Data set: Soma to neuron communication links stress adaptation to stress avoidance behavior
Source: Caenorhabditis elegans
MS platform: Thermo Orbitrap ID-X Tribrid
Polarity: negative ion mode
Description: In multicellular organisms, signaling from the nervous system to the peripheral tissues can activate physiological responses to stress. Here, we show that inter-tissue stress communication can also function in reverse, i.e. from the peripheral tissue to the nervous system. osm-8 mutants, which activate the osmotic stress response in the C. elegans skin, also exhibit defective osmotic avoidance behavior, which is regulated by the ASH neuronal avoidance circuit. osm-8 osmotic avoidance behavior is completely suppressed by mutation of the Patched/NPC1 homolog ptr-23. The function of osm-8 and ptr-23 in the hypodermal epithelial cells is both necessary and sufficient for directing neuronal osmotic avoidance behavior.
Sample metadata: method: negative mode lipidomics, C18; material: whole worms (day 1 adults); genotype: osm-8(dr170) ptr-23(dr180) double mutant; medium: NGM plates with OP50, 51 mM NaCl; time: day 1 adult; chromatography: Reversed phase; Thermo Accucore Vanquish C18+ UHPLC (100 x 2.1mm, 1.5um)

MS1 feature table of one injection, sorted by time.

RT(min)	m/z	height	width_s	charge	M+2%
8.62	404.200	5.2e4	271	-	-
8.65	796.513	1.3e5	14	1	-
8.65	778.502	8.6e4	8	-	-
8.65	716.487	5.3e4	9	-	-
8.65	557.333	4.4e4	26	-	-
8.65	295.155	4.3e4	18	-	-
8.68	839.440	1.6e5	12	1	-
8.68	517.229	4.6e4	18	-	-
8.73	257.212	5.0e4	166	-	-
8.73	469.244	4.9e4	79	-	-
8.73	870.547	4.5e4	6	-	-
8.73	471.332	4.2e4	46	-	-
8.75	759.498	5.8e4	15	-	-
8.75	543.281	5.1e4	37	-	-
8.75	273.978	4.3e4	12	-	-
8.78	461.275	1.2e5	429	-	-
8.78	946.578	1.1e5	9	-	-
8.78	381.191	5.2e4	41	-	-
8.78	435.187	5.0e4	41	-	-
8.78	439.306	4.4e4	104	-	-
8.80	577.233	3.6e5	11	1	26
8.80	859.533	1.4e5	9	-	-
8.80	475.218	9.8e4	323	-	-
8.80	330.164	6.2e4	99	-	-
8.80	499.327	5.0e4	56	-	-
8.83	637.254	2.8e5	11	1	-
8.83	932.562	2.7e5	18	1	-
8.83	645.295	6.4e4	11	-	-
8.83	459.296	5.8e4	206	-	-
8.83	603.338	5.2e4	15	-	-
8.83	467.337	4.4e4	17	-	-
8.83	577.323	4.3e4	6	-	-
8.85	836.544	1.5e5	9	1	-
8.85	479.374	1.2e5	24	-	-
8.85	339.217	4.8e4	23	-	-
8.85	455.301	4.8e4	34	-	-
8.88	469.389	3.3e5	11	1	-
8.88	367.285	8.4e4	311	-	-
8.88	367.249	7.6e4	567	-	-
8.88	339.254	6.5e4	586	-	-
